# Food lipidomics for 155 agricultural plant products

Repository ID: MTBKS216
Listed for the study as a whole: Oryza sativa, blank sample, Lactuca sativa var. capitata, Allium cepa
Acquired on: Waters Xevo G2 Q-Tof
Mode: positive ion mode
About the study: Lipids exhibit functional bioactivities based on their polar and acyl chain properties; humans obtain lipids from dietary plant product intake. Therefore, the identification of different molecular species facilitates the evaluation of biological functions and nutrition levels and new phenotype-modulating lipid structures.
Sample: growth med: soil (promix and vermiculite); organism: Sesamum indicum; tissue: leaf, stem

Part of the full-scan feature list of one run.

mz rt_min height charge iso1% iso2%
149.025 2.04 5.3e2 - - -
691.399 2.04 5.3e2 - - -
704.468 2.04 3.8e2 - - -
535.355 2.05 3.8e2 - - -
661.429 2.05 1.0e3 - - -
788.483 2.05 5.1e2 - - -
786.495 2.06 1.3e3 - - -
754.478 2.06 6.5e2 - - -
691.410 2.06 5.4e2 - - -
617.425 2.06 5.1e2 - - -
199.171 2.06 3.4e2 - - -
522.358 2.06 8.4e2 - - -
506.328 2.06 4.6e2 - - -
565.406 2.06 3.6e2 - - -
676.470 2.06 3.0e2 - - -
660.417 2.07 1.4e3 - - -
686.449 2.07 1.3e3 1 31 -
602.427 2.07 1.2e3 - - -
425.347 2.07 5.7e2 - - -
1151.587 2.07 4.2e2 - - -
632.455 2.07 4.0e2 - - -
698.447 2.07 3.9e2 - - -
730.466 2.08 6.7e2 - - -
1013.045 2.08 3.8e2 2 113 -
1013.303 2.08 3.4e2 - - -
576.370 2.08 1.0e3 - - -
888.532 2.08 9.6e2 - - -
149.933 2.08 8.6e2 - - -
649.404 2.08 8.1e2 - - -
646.458 2.08 5.8e2 - - -
457.269 2.08 5.7e2 - - -
599.410 2.08 5.5e2 - - -
483.292 2.09 1.2e3 1 17 -
444.302 2.09 8.6e2 - - -
731.465 2.09 7.1e2 - - -
567.422 2.09 5.3e2 - - -
522.351 2.09 4.8e2 - - -
633.436 2.09 3.4e2 - - -
534.248 2.09 3.1e2 - - -
718.469 2.09 9.2e2 1 36 -
800.514 2.09 7.5e2 - - -
1151.943 2.09 4.4e2 - - -
889.549 2.09 3.8e2 - - -
259.205 2.09 8.7e2 - - -
540.284 2.09 6.3e2 - - -
1350.396 2.09 5.9e2 - - -
659.404 2.09 5.2e2 - - -
437.340 2.09 3.1e2 - - -
649.412 2.10 8.1e2 - - -
771.463 2.11 1.2e3 - - -
562.357 2.11 1.1e3 - - -
575.353 2.11 9.5e2 - - -
650.410 2.11 6.9e2 1 57 -
604.361 2.11 4.8e2 - - -
742.487 2.11 3.8e2 - - -
999.587 2.11 3.2e2 - - -
546.323 2.12 8.7e2 - - -
549.334 2.12 8.6e2 - - -
555.256 2.12 8.2e2 - - -
237.219 2.12 4.0e2 - - -
1056.583 2.12 3.4e2 - - -
311.258 2.13 9.0e2 - - -
583.408 2.13 6.4e2 - - -
391.282 2.13 4.1e2 - - -
719.441 2.13 3.9e2 - - -
677.435 2.13 3.0e2 - - -
841.535 2.15 4.8e2 - - -
845.515 2.15 3.8e2 - - -
312.363 2.15 3.8e2 - - -
149.020 2.15 3.5e2 - - -
179.068 2.15 3.5e2 - - -
824.513 2.15 3.4e2 - - -
563.368 2.15 2.9e2 - - -
620.427 2.16 1.4e3 - - -
602.423 2.16 1.4e3 - - -
658.410 2.16 1.3e3 - - -
787.494 2.16 1.2e3 - - -
352.322 2.16 1.2e3 - - -
609.448 2.16 1.1e3 - - -
856.539 2.16 8.6e2 - - -
629.264 2.16 6.2e2 - - -
149.134 2.16 5.5e2 - - -
820.530 2.16 5.4e2 - - -
634.424 2.16 3.1e2 - - -
628.266 2.16 3.0e2 - - -
840.551 2.16 1.4e3 1 28 26
384.323 2.16 1.2e3 - - -
1121.522 2.16 1.2e3 - - -
512.331 2.16 7.3e2 - - -
830.499 2.16 5.7e2 - - -
375.271 2.16 4.0e2 - - -
620.457 2.16 3.3e2 - - -
838.529 2.17 1.2e3 1 56 -
610.452 2.17 7.9e2 - - -
1123.527 2.17 5.6e2 - - -
188.960 2.17 4.4e2 - - -
620.440 2.18 8.3e2 - - -
624.434 2.18 6.2e2 - - -
599.422 2.18 4.6e2 - - -
1191.512 2.18 3.4e2 - - -
843.474 2.18 3.2e2 - - -
872.543 2.18 3.0e2 - - -
184.074 2.19 7.8e2 - - -
845.498 2.19 3.8e2 - - -
588.382 2.20 4.9e2 - - -
567.297 2.20 4.1e2 - - -
857.548 2.20 3.6e2 - - -
633.402 2.21 8.9e2 - - -
606.352 2.21 8.7e2 - - -
574.367 2.21 4.9e2 - - -
602.421 2.22 1.2e3 - - -
548.384 2.22 7.5e2 - - -
1140.552 2.24 1.2e3 1 72 -
602.388 2.24 8.7e2 - - -
190.959 2.24 6.6e2 - - -
549.389 2.24 5.6e2 - - -
171.145 2.24 4.8e2 - - -
583.400 2.26 7.6e2 - - -
221.060 2.26 3.6e2 - - -
381.299 2.29 1.6e3 - - -
634.410 2.29 1.1e3 - - -
816.530 2.29 8.4e2 - - -
221.069 2.29 5.5e2 - - -
568.408 2.29 4.8e2 - - -
400.325 2.29 3.0e2 - - -
676.445 2.32 9.8e2 - - -
1059.554 2.32 8.7e2 - - -
646.459 2.32 8.4e2 - - -
636.427 2.32 5.6e2 - - -
591.397 2.32 4.4e2 - - -
1045.587 2.32 3.1e2 - - -
690.448 2.35 1.4e3 - - -
691.438 2.35 1.4e3 - - -
629.456 2.35 1.4e3 1 28 -
676.455 2.35 1.1e3 - - -
732.465 2.35 1.0e3 - - -
802.521 2.35 9.1e2 - - -
986.609 2.35 7.3e2 1 70 -
664.417 2.35 4.7e2 - - -
615.436 2.35 3.4e2 - - -
170.129 2.39 5.2e2 - - -
619.436 2.42 1.1e3 1 38 -
188.957 2.42 5.7e2 - - -
581.400 2.42 5.6e2 - - -
111.093 2.42 3.7e2 - - -
856.524 2.42 3.5e2 - - -
171.148 2.44 5.3e2 - - -
787.485 2.44 3.8e2 - - -
788.519 2.45 6.2e2 - - -
585.399 2.46 5.3e2 - - -
282.279 2.46 3.9e2 - - -
824.529 2.46 3.0e2 - - -
617.419 2.47 1.5e3 - - -
591.382 2.47 7.6e2 - - -
792.541 2.47 5.5e2 - - -
679.452 2.51 1.4e3 - - -
622.376 2.51 8.6e2 - - -
1128.613 2.55 1.4e3 1 39 -
664.462 2.55 6.6e2 - - -
159.066 2.55 5.6e2 - - -
167.110 2.55 3.6e2 - - -
181.124 2.58 1.2e3 - - -
582.409 2.58 8.8e2 - - -
842.541 2.58 6.7e2 - - -
704.489 2.62 1.4e3 - - -
147.933 2.62 7.3e2 - - -
586.433 2.65 5.0e2 - - -
565.407 2.69 1.3e3 - - -
170.132 2.69 4.8e2 - - -
301.222 2.69 4.2e2 - - -
188.960 2.69 3.6e2 - - -
221.153 2.71 1.3e3 - - -
509.363 2.71 9.5e2 - - -
968.608 2.71 7.2e2 - - -
169.133 2.71 5.0e2 - - -
175.149 2.71 4.9e2 - - -
171.145 2.71 3.7e2 - - -
283.204 2.71 3.0e2 - - -
550.385 2.76 1.2e3 - - -
553.330 2.76 9.1e2 - - -
816.570 2.76 3.2e2 - - -
802.530 2.79 1.0e3 - - -
547.401 2.79 5.8e2 - - -
170.127 2.79 4.3e2 - - -
831.559 2.82 1.4e3 - - -
420.789 2.82 3.4e2 - - -
692.448 2.85 9.4e2 - - -
822.548 2.85 8.0e2 - - -
353.310 2.85 5.6e2 - - -
421.286 2.85 4.6e2 - - -
864.575 2.85 4.2e2 - - -
822.522 2.87 1.2e3 - - -
343.281 2.87 1.2e3 - - -
434.304 2.87 1.2e3 - - -
265.257 2.87 5.8e2 - - -
432.790 2.87 4.0e2 - - -
659.464 2.87 3.4e2 - - -
731.465 2.89 8.8e2 - - -
221.158 2.89 5.6e2 - - -
823.515 2.89 4.3e2 - - -
660.450 2.92 8.5e2 - - -
310.309 2.92 8.0e2 - - -
720.477 2.92 6.6e2 - - -
492.366 2.92 5.1e2 - - -
794.528 2.95 8.8e2 - - -
335.248 2.95 6.9e2 - - -
796.523 2.95 5.3e2 - - -
797.549 2.95 3.3e2 - - -
811.497 2.99 1.5e3 - - -
791.533 2.99 7.7e2 - - -
188.956 2.99 4.8e2 - - -
802.523 3.01 1.3e3 - - -
381.302 3.01 1.2e3 - - -
840.530 3.01 3.5e2 - - -
790.553 3.01 3.3e2 - - -
477.394 3.03 1.1e3 - - -
428.346 3.03 1.0e3 - - -
566.390 3.03 6.2e2 - - -
866.593 3.05 1.0e3 - - -
617.415 3.05 7.1e2 - - -
190.957 3.05 5.5e2 - - -
171.149 3.05 5.3e2 - - -
815.570 3.05 3.4e2 - - -
427.326 3.06 9.8e2 - - -
434.295 3.06 8.5e2 - - -
184.074 3.06 6.7e2 - - -
171.154 3.06 5.0e2 - - -
620.430 3.06 3.4e2 - - -
609.359 3.08 1.2e3 - - -
646.448 3.08 9.2e2 - - -
188.961 3.08 8.2e2 - - -
442.798 3.08 7.7e2 - - -
842.532 3.08 7.7e2 - - -
411.784 3.08 6.1e2 - - -
413.781 3.10 1.3e3 2 66 -
822.560 3.10 8.3e2 1 71 -
788.545 3.10 6.2e2 - - -
549.400 3.10 5.6e2 - - -
867.585 3.10 4.1e2 - - -
191.075 3.10 3.8e2 - - -
436.345 3.12 1.3e3 - - -
181.121 3.12 1.2e3 - - -
449.340 3.12 1.1e3 - - -
569.420 3.12 7.3e2 - - -
815.532 3.12 5.3e2 - - -
412.787 3.12 4.9e2 - - -
181.124 3.14 1.3e3 - - -
736.488 3.14 1.2e3 - - -
791.545 3.14 8.3e2 - - -
613.472 3.14 7.7e2 - - -
773.557 3.14 5.5e2 - - -
849.564 3.17 8.4e2 - - -
824.579 3.17 6.1e2 - - -
566.412 3.17 5.3e2 - - -
629.438 3.17 4.6e2 - - -
838.563 3.17 3.9e2 - - -
111.093 3.17 3.5e2 - - -
629.484 3.17 3.3e2 - - -
333.260 3.17 3.1e2 - - -
842.594 3.20 1.0e3 - - -
425.298 3.20 7.2e2 - - -
801.571 3.20 6.8e2 - - -
884.587 3.20 6.0e2 - - -
812.530 3.20 4.5e2 - - -
755.521 3.20 3.6e2 - - -
819.554 3.22 5.8e2 - - -
410.280 3.22 5.4e2 - - -
805.511 3.22 3.8e2 - - -
142.028 3.22 3.5e2 - - -
1326.327 3.25 6.9e2 - - -
775.532 3.25 6.9e2 - - -
562.365 3.25 6.6e2 - - -
1105.115 3.25 6.6e2 - - -
188.956 3.25 5.0e2 - - -
371.310 3.25 5.0e2 - - -
429.797 3.25 3.8e2 - - -
659.450 3.27 1.4e3 - - -
782.511 3.27 6.7e2 - - -
661.462 3.27 6.3e2 - - -
639.351 3.27 3.8e2 - - -
853.611 3.29 9.6e2 - - -
834.533 3.29 8.0e2 - - -
646.449 3.29 7.9e2 - - -
780.529 3.29 4.8e2 - - -
632.436 3.30 1.3e3 - - -
816.525 3.30 6.6e2 - - -
688.476 3.30 4.2e2 - - -
775.565 3.30 3.7e2 - - -
414.303 3.30 3.6e2 - - -
791.566 3.30 3.5e2 - - -
734.525 3.31 9.9e2 - - -
413.789 3.31 9.4e2 - - -
692.483 3.31 7.2e2 - - -
802.565 3.31 7.2e2 - - -
720.511 3.31 5.7e2 - - -
811.573 3.31 5.2e2 - - -
167.040 3.31 3.6e2 - - -
774.548 3.32 7.8e2 - - -
337.277 3.32 7.4e2 - - -
624.384 3.32 5.8e2 - - -
335.259 3.32 5.7e2 - - -
761.490 3.32 5.7e2 - - -
800.574 3.32 5.2e2 - - -
825.586 3.32 5.0e2 - - -
615.503 3.32 4.8e2 - - -
854.599 3.32 3.1e2 - - -
518.403 3.32 1.5e3 - - -
751.521 3.32 8.4e2 - - -
820.538 3.32 8.0e2 - - -
750.509 3.32 6.5e2 - - -
598.419 3.32 6.5e2 - - -
589.480 3.32 5.2e2 - - -
817.565 3.32 4.8e2 - - -
845.583 3.32 4.3e2 - - -
410.783 3.32 3.7e2 - - -
770.528 3.32 3.6e2 - - -
601.426 3.34 9.1e2 - - -
767.491 3.34 6.4e2 - - -
816.579 3.34 5.4e2 - - -
190.959 3.34 4.5e2 - - -
429.375 3.34 3.3e2 - - -
546.399 3.35 1.5e3 - - -
786.523 3.35 7.6e2 - - -
147.933 3.35 7.1e2 - - -
445.362 3.35 4.9e2 - - -
1116.676 3.35 4.8e2 - - -
794.527 3.35 3.2e2 - - -
590.394 3.35 3.1e2 - - -
772.552 3.36 1.4e3 - - -
824.578 3.36 9.9e2 - - -
613.457 3.36 7.9e2 - - -
750.517 3.36 6.4e2 - - -
950.580 3.36 5.9e2 - - -
1102.107 3.36 5.7e2 3 162 -
735.539 3.36 4.8e2 - - -
798.554 3.37 1.5e3 1 41 -
334.267 3.37 1.1e3 2 65 -
1102.606 3.37 1.0e3 - - -
939.549 3.37 8.0e2 - - -
820.519 3.39 1.5e3 - - -
790.543 3.39 1.3e3 - - -
149.931 3.39 9.5e2 - - -
1322.530 3.39 7.0e2 - - -
789.524 3.39 6.6e2 - - -
849.581 3.39 6.1e2 - - -
970.552 3.39 5.8e2 - - -
843.582 3.39 5.5e2 - - -
599.429 3.42 1.5e3 - - -
442.795 3.42 1.5e3 - - -
490.409 3.42 9.6e2 - - -
413.801 3.46 1.5e3 - - -
322.266 3.48 1.1e3 - - -
447.388 3.48 5.4e2 - - -
476.370 3.48 4.8e2 - - -
169.134 3.48 4.8e2 - - -
827.605 3.51 1.4e3 - - -
806.537 3.51 1.3e3 - - -
796.552 3.51 6.3e2 - - -
959.555 3.54 1.5e3 - - -
796.537 3.54 7.2e2 - - -
812.564 3.58 1.5e3 - - -
446.371 3.58 1.3e3 - - -
753.513 3.61 7.0e2 - - -
800.536 3.61 6.2e2 - - -
820.569 3.65 1.5e3 - - -
819.565 3.65 1.5e3 - - -
824.579 3.65 6.2e2 - - -
822.565 3.69 1.5e3 1 39 -
1475.021 3.69 5.3e2 - - -
849.588 3.72 1.2e3 - - -
1487.982 3.72 7.2e2 - - -
550.420 3.72 6.3e2 - - -
808.526 3.72 3.7e2 - - -
752.509 3.83 8.3e2 - - -
880.610 3.83 4.0e2 - - -
1561.004 3.83 3.8e2 - - -
1449.018 3.86 1.4e3 - - -
601.515 3.86 1.2e3 - - -
810.583 3.90 1.6e3 - - -
848.579 3.90 1.5e3 - - -
800.573 3.90 1.1e3 - - -
567.412 3.90 1.0e3 - - -
1464.049 3.97 1.3e3 - - -
184.075 3.97 1.2e3 - - -
712.493 3.97 1.0e3 - - -
718.556 4.01 8.3e2 - - -
1508.048 4.01 3.2e2 - - -
149.933 4.04 6.4e2 - - -
754.512 4.08 7.8e2 - - -
414.302 4.11 1.4e3 - - -
599.504 4.19 1.5e3 - - -
851.610 4.19 7.3e2 - - -
1509.140 4.19 4.5e2 - - -
1486.110 4.22 7.0e2 - - -
1504.132 4.22 6.5e2 - - -
1567.173 4.22 6.4e2 - - -
184.072 4.26 1.1e3 - - -
784.793 4.26 8.1e2 - - -
689.506 4.29 1.5e3 - - -
1535.123 4.29 1.5e3 1 94 -
